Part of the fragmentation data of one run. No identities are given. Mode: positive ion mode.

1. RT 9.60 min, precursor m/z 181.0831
above 70% of base peak | 97.969
10-30% | 112.077, 85.945
below 10% | 78.964, 101.947, 98.972, 96.971, 122.947, 77.037, 96.937

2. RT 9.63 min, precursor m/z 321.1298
above 70% of base peak | 233.070
30-70% | 278.097, 95.083, 287.152, 191.070, 145.015, 277.095, 193.138, 189.076, 124.119

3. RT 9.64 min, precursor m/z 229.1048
above 70% of base peak | 110.901, 156.889
30-70% | 182.934, 153.091, 212.105, 123.116, 175.930, 195.147
10-30% | 212.120, 160.106

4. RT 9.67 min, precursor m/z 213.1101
above 70% of base peak | 138.964
30-70% | 169.084, 97.024, 84.960
10-30% | 136.899, 90.977, 134.004
below 10% | 91.047, 84.992, 156.060

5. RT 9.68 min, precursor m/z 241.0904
above 70% of base peak | 68.980, 130.886, 143.093, 156.972, 108.044
30-70% | 100.071, 116.946, 183.013, 163.840, 196.059

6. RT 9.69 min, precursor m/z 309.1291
above 70% of base peak | 223.092, 235.094, 153.024, 97.026
30-70% | 231.076, 178.872, 309.130, 214.995, 83.082, 224.129

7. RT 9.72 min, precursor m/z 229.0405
above 70% of base peak | 72.078, 109.065, 84.959
30-70% | 76.038, 136.070, 170.913, 172.931
10-30% | 123.029, 74.104, 139.899

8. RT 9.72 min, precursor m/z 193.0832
above 70% of base peak | 175.014, 110.068, 122.969
30-70% | 109.957, 85.945, 104.957, 159.080, 111.934, 92.965, 178.004

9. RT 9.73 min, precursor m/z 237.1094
above 70% of base peak | 237.107, 82.014
30-70% | 221.017, 156.885, 175.917, 90.979, 164.134, 111.043
below 10% | 148.100, 156.922

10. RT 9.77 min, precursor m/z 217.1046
above 70% of base peak | 217.105, 98.971, 97.988, 109.031
30-70% | 86.096, 83.032, 141.088, 136.931, 120.082, 83.050

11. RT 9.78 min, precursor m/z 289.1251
above 70% of base peak | 289.124, 102.090
30-70% | 170.087
10-30% | 95.086, 223.092, 84.080, 202.109, 81.073, 229.868, 120.044

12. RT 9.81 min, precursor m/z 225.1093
above 70% of base peak | 152.067, 80.057, 189.996
30-70% | 225.107, 88.074, 183.091
10-30% | 98.945, 123.078, 152.104
below 10% | 190.029

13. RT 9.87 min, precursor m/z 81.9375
above 70% of base peak | 81.936
30-70% | 79.941, 65.964

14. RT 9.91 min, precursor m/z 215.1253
above 70% of base peak | 215.123
30-70% | 84.959, 112.967, 122.058
below 10% | 69.066, 85.012, 84.992, 113.005, 87.869, 122.102

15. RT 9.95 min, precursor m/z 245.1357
above 70% of base peak | 245.134, 114.035
30-70% | 194.967, 214.066
10-30% | 199.782, 86.968
below 10% | 229.867, 199.795, 195.004, 114.088

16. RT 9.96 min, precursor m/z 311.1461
above 70% of base peak | 102.024, 164.873, 84.960, 99.041
30-70% | 97.063, 96.080, 136.059, 268.160, 255.124, 295.114

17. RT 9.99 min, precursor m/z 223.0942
above 70% of base peak | 95.048, 93.973, 73.083, 97.943
30-70% | 182.908, 141.933, 147.079, 150.913
10-30% | 205.082, 179.035

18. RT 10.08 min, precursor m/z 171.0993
above 70% of base peak | 66.985, 85.943, 96.961, 90.904
30-70% | 145.049, 83.974, 122.970, 95.084, 130.939
10-30% | 97.968

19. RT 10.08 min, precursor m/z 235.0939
above 70% of base peak | 94.066, 136.073
30-70% | 158.902, 71.086, 131.072
10-30% | 210.043, 124.113, 213.760, 194.799, 225.928

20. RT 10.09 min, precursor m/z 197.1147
above 70% of base peak | 181.074, 72.936, 102.946
30-70% | 124.938, 87.959, 142.084, 180.972
10-30% | 138.960, 123.080, 135.921

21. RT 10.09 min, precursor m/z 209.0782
above 70% of base peak | 109.063
30-70% | 95.048, 127.003, 92.966
10-30% | 98.952, 93.971, 194.014, 84.956, 152.975
below 10% | 140.146

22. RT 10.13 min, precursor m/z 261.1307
above 70% of base peak | 261.130
10-30% | 120.078, 142.122, 111.014, 132.988, 93.030, 199.066
below 10% | 67.054, 82.064, 88.951

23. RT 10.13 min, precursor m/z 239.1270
above 70% of base peak | 141.022, 160.109
30-70% | 222.149, 239.124, 125.020, 95.085, 221.115, 193.082, 98.069, 149.056

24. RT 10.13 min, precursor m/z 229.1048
above 70% of base peak | 129.051, 155.974
30-70% | 74.096, 74.938, 197.872, 81.957, 145.926, 172.933, 84.957
10-30% | 213.816

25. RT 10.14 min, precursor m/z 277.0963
above 70% of base peak | 173.048, 115.006, 112.989, 103.093
30-70% | 202.106, 231.089, 189.042, 201.046, 115.040
10-30% | 96.996

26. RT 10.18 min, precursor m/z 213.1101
above 70% of base peak | 107.087, 127.075, 152.050, 124.966
30-70% | 84.958, 141.902, 134.099, 121.888, 199.096, 142.953

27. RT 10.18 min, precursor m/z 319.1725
above 70% of base peak | 319.173
10-30% | 271.339, 86.097, 180.102
below 10% | 259.878, 141.960, 302.218, 189.082, 111.054, 294.695

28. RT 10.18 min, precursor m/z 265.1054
above 70% of base peak | 136.061, 101.059
30-70% | 135.080
10-30% | 205.035, 142.026, 223.113
below 10% | 204.966, 179.795, 204.976, 101.103

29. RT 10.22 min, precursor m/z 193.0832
above 70% of base peak | 108.973, 108.028, 69.949, 150.027, 152.904, 178.061, 176.143
30-70% | 105.962, 97.006, 134.891

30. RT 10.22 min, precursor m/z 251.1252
above 70% of base peak | 121.099
30-70% | 159.039, 108.010, 245.010
10-30% | 206.978, 159.139

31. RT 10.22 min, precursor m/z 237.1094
above 70% of base peak | 163.071, 180.873, 74.061
30-70% | 181.015, 65.036, 123.997
10-30% | 192.878, 206.152, 139.183, 212.090

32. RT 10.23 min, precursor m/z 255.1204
above 70% of base peak | 140.069, 95.045
30-70% | 147.011, 111.118, 143.027
10-30% | 174.142
below 10% | 199.170, 140.121, 196.005, 95.088

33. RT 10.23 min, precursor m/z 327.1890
above 70% of base peak | 227.142, 133.082, 151.077
30-70% | 309.213, 86.905, 88.038, 304.111, 240.899, 318.380, 309.161

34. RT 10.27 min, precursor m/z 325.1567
above 70% of base peak | 325.160
30-70% | 250.179, 89.059, 201.111, 207.098, 243.843, 202.081
10-30% | 165.067, 261.876, 190.051

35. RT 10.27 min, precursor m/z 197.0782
above 70% of base peak | 112.955
30-70% | 143.982, 124.041, 71.048
10-30% | 107.083
below 10% | 113.009, 141.024, 124.102

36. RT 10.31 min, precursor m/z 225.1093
above 70% of base peak | 101.948, 126.935, 138.968
30-70% | 74.058, 102.093, 138.084
10-30% | 157.005, 163.038, 126.967, 101.978

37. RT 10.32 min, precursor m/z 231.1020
above 70% of base peak | 70.074, 112.988, 123.113
30-70% | 112.897, 202.104, 88.073, 84.960
10-30% | 198.990, 155.836, 215.089

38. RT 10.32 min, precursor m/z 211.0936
above 70% of base peak | 92.047
30-70% | 138.960
10-30% | 195.087, 122.968, 95.046, 94.062, 97.078
below 10% | 152.980, 77.038, 100.073

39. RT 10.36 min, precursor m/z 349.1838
above 70% of base peak | 349.181
10-30% | 328.209
below 10% | 84.961, 260.864, 288.945, 305.129, 233.979, 291.884, 306.727, 236.836

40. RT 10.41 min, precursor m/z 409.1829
above 70% of base peak | 409.185, 321.118
30-70% | 126.051, 311.780, 339.092, 218.075, 136.075, 189.036, 111.074, 80.946

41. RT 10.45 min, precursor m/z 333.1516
above 70% of base peak | 333.149
10-30% | 304.127, 102.090, 276.148, 303.142, 288.902
below 10% | 185.059, 267.908, 70.063, 84.043

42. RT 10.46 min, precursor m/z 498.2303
above 70% of base peak | 411.160
30-70% | 498.230
10-30% | 413.165, 464.979, 372.879, 412.164, 412.251, 84.081, 432.851, 158.964

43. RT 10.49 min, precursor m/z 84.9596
above 70% of base peak | 84.959

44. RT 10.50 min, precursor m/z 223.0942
above 70% of base peak | 149.021, 137.965, 97.943, 163.128
30-70% | 89.057, 96.080, 109.064, 141.936, 153.994
10-30% | 126.160

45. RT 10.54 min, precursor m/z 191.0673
above 70% of base peak | 176.007
30-70% | 175.917, 143.116, 90.971, 150.944
10-30% | 162.936, 140.161
below 10% | 70.087, 176.069

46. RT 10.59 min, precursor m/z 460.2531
above 70% of base peak | 246.133
30-70% | 123.116, 460.254, 217.125, 410.852, 357.827
10-30% | 426.978, 409.752, 247.140, 216.124

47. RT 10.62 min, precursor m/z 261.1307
above 70% of base peak | 261.131
30-70% | 151.918
10-30% | 90.090, 181.083, 83.083, 97.969, 246.025, 156.887
below 10% | 98.976, 166.091

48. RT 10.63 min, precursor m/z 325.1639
above 70% of base peak | 202.105, 143.093, 88.074, 222.915
30-70% | 134.078, 238.884, 203.065, 169.099, 207.058, 228.880

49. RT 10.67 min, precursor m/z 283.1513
above 70% of base peak | 283.152
30-70% | 224.902, 97.025, 87.043, 177.089
10-30% | 93.067, 149.073, 73.026, 196.135, 134.087

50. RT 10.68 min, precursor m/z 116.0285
above 70% of base peak | 76.926, 75.002
30-70% | 72.986, 86.985, 91.054
10-30% | 73.058, 76.943
below 10% | 75.042, 73.075, 73.019

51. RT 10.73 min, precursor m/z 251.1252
above 70% of base peak | 96.062, 251.124, 84.959
30-70% | 225.864, 194.086, 218.811, 149.095, 178.873
10-30% | 108.087, 186.911

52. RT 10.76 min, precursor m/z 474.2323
above 70% of base peak | 216.123
10-30% | 260.110, 217.124, 286.123, 340.179, 400.741, 442.796, 70.064, 382.906, 474.229

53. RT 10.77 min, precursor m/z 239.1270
above 70% of base peak | 110.002, 122.967, 239.123
30-70% | 131.026, 89.058
10-30% | 84.956, 181.057
below 10% | 123.000, 114.036

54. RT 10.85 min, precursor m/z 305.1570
above 70% of base peak | 305.156
10-30% | 101.023, 123.040, 228.911, 277.134
below 10% | 87.046, 261.801, 146.050, 239.122, 86.093

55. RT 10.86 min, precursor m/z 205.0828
above 70% of base peak | 96.961, 84.959, 97.066
30-70% | 143.027, 125.131, 121.033
10-30% | 97.085, 167.186, 145.078
below 10% | 96.996

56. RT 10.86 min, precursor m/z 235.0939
above 70% of base peak | 151.862, 88.018
30-70% | 110.069, 195.928
10-30% | 65.995
below 10% | 219.134, 151.895

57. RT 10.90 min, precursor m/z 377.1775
above 70% of base peak | 377.178
10-30% | 202.108, 84.045, 123.113, 145.051, 155.985, 318.851, 251.153
below 10% | 271.090, 302.196

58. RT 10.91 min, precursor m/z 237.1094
above 70% of base peak | 92.050
30-70% | 85.029, 207.109, 210.078, 74.057
below 10% | 85.056, 207.194, 219.763

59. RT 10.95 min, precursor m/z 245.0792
above 70% of base peak | 198.182, 72.080
30-70% | 73.082, 176.143, 158.902
10-30% | 144.914, 112.006, 155.034, 230.976, 200.901

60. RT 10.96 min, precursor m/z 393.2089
above 70% of base peak | 393.206
30-70% | 84.081, 377.224, 252.886
10-30% | 302.846, 335.858, 265.244, 248.869, 263.121, 375.196

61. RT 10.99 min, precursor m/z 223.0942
above 70% of base peak | 60.987, 137.885, 155.967, 142.965, 124.952
30-70% | 120.080, 149.026, 125.081, 211.059
10-30% | 194.114

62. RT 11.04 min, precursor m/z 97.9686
above 70% of base peak | 80.973
30-70% | 81.937

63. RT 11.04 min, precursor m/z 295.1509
above 70% of base peak | 295.151, 114.123, 129.099
30-70% | 136.062, 175.952, 99.044, 113.960, 208.933, 114.963, 237.107

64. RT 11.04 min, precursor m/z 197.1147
above 70% of base peak | 68.934, 84.959
30-70% | 126.966, 80.950, 88.038, 179.036
10-30% | 96.956, 85.062, 125.907, 110.088

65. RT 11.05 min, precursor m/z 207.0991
above 70% of base peak | 135.103
30-70% | 83.085, 95.084, 123.062, 80.963, 138.962
10-30% | 174.981, 123.073, 169.006
below 10% | 83.114

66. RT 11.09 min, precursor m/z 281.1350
above 70% of base peak | 127.088, 202.106, 124.086
30-70% | 133.085, 225.105, 265.139, 189.865, 251.122, 254.147, 265.100

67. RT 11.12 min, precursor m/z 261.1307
above 70% of base peak | 261.129
10-30% | 107.049, 86.061, 179.091, 192.099, 84.958, 85.026, 104.106, 86.098
below 10% | 227.081

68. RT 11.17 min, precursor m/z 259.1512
above 70% of base peak | 259.149
10-30% | 85.039, 206.115, 155.069, 84.959, 84.079, 169.912, 181.084, 168.991
below 10% | 135.986

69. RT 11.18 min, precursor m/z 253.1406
above 70% of base peak | 94.063
30-70% | 84.959, 207.081, 213.016, 93.973, 139.003
10-30% | 207.174, 181.884, 220.882, 194.004

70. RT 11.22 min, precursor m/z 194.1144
above 70% of base peak | 181.073
10-30% | 177.827, 155.908, 135.134
below 10% | 181.151

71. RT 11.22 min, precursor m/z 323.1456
above 70% of base peak | 145.016, 111.078, 181.046, 308.148, 179.065
30-70% | 293.137, 257.882, 247.092, 123.910, 291.156

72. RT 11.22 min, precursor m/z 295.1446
above 70% of base peak | 150.090, 260.104, 239.128, 135.079, 279.151, 238.907
30-70% | 236.171, 96.922, 198.219, 229.128

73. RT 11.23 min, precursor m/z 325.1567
above 70% of base peak | 89.058
30-70% | 325.158, 98.998, 116.069, 91.054, 73.063, 145.047, 81.067
10-30% | 162.874, 206.972

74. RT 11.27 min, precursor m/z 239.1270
above 70% of base peak | 121.889, 198.927, 181.052
30-70% | 129.914, 137.095, 97.991, 182.994, 239.124, 161.134, 124.118

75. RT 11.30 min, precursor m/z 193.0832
above 70% of base peak | 167.162, 150.125, 74.936
30-70% | 122.967, 108.052, 84.959
10-30% | 167.187, 74.957
below 10% | 111.098, 74.975

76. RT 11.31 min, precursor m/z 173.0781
above 70% of base peak | 90.902, 92.902, 70.064
30-70% | 100.932, 161.093, 83.084, 99.977, 126.948, 112.991
10-30% | 101.938

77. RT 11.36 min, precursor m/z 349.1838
above 70% of base peak | 349.182
10-30% | 270.928, 332.990
below 10% | 331.168, 252.870, 60.080, 235.096, 281.138, 149.096, 204.065

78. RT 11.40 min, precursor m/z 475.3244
above 70% of base peak | 475.324
10-30% | 408.844, 385.808, 229.121
below 10% | 202.105, 447.136, 441.715, 355.131, 371.790, 123.114

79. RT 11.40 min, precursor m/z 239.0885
above 70% of base peak | 166.064, 97.062, 89.058
30-70% | 200.866, 203.038, 177.029, 122.883, 177.091, 156.991, 216.870

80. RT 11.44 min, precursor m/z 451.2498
above 70% of base peak | 451.250
10-30% | 298.200, 86.095
below 10% | 192.908, 371.969, 160.032, 123.116, 151.040, 90.977, 279.130

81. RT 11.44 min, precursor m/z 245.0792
above 70% of base peak | 109.062
30-70% | 198.101
10-30% | 196.212, 68.941, 120.149, 93.042, 111.972
below 10% | 109.093, 109.986

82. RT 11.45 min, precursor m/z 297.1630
above 70% of base peak | 297.164, 133.098, 81.951, 81.068
30-70% | 239.126, 217.797, 267.158, 89.058, 170.928, 88.074

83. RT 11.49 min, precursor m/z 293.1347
above 70% of base peak | 293.137, 155.067
30-70% | 198.880, 62.981, 248.162, 226.992
10-30% | 237.189, 127.074, 149.019
below 10% | 248.194

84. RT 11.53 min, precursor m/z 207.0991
above 70% of base peak | 84.960
30-70% | 128.944, 120.081
10-30% | 134.077

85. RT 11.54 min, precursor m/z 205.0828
above 70% of base peak | 95.046, 189.053, 88.952
30-70% | 136.982
10-30% | 178.069, 85.119
below 10% | 88.979, 137.013, 95.097, 88.993

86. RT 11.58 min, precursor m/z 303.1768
above 70% of base peak | 303.178
10-30% | 155.068, 99.041, 103.093, 162.019
below 10% | 85.029, 242.122, 173.041, 208.947, 123.923

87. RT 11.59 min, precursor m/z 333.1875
above 70% of base peak | 87.024, 162.080, 247.128, 274.079, 333.189
30-70% | 217.066, 200.938, 297.166, 98.059, 303.143

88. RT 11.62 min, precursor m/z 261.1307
above 70% of base peak | 261.132
10-30% | 179.993, 158.105, 82.944, 245.108, 180.880
below 10% | 82.979, 175.921, 158.152, 144.983

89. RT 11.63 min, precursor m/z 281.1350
above 70% of base peak | 164.870, 95.049, 211.028, 265.142, 123.043, 100.110
30-70% | 111.004, 86.094, 134.054, 263.121

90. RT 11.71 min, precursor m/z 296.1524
above 70% of base peak | 127.031, 217.864, 71.050, 261.034
30-70% | 164.929, 195.038, 163.072, 218.916, 238.866, 209.118

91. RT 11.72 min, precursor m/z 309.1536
above 70% of base peak | 92.058, 213.047
30-70% | 163.071, 222.912, 253.130, 293.070, 287.956, 100.083
10-30% | 253.163, 169.984

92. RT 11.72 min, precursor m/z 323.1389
above 70% of base peak | 253.845, 305.131, 73.027
30-70% | 88.074, 195.060, 123.112, 305.174, 140.106, 250.069
10-30% | 158.083

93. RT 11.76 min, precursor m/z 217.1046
above 70% of base peak | 217.103
30-70% | 90.977
10-30% | 198.931, 144.914
below 10% | 81.109, 149.192, 91.006

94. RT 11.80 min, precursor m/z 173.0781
above 70% of base peak | 92.900, 100.932, 97.064
30-70% | 113.941, 87.002, 101.940, 88.074, 96.963
10-30% | 114.996, 149.026

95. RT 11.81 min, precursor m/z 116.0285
above 70% of base peak | 75.002, 71.068
30-70% | 74.930
10-30% | 61.035, 75.044

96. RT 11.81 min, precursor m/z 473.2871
above 70% of base peak | 473.281, 202.109
30-70% | 89.058, 133.086, 184.168, 283.086, 90.975
10-30% | 373.193, 408.784, 125.097

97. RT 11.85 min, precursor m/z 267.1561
above 70% of base peak | 97.992, 267.155
30-70% | 79.053, 138.884, 98.961, 113.962, 151.036, 129.055, 165.091, 211.129

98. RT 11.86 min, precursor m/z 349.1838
above 70% of base peak | 349.181
30-70% | 292.122
10-30% | 251.121
below 10% | 272.880, 227.996, 280.792, 333.954, 292.198, 318.794, 281.271

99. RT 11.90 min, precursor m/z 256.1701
above 70% of base peak | 256.170
10-30% | 118.037, 198.930, 84.958
below 10% | 215.140, 199.132, 113.059, 220.986, 161.063, 112.073

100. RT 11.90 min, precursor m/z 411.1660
above 70% of base peak | 411.162
10-30% | 284.147, 389.231, 328.801
below 10% | 379.168, 214.904, 314.119, 288.999, 393.184, 80.947

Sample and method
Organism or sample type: Homo sapiens
Mass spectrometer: 6540 Q-TOF LC/MS
Treatment: anti-CD3/CD28 antibodies
Material: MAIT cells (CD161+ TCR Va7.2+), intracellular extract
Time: 16 h
Project: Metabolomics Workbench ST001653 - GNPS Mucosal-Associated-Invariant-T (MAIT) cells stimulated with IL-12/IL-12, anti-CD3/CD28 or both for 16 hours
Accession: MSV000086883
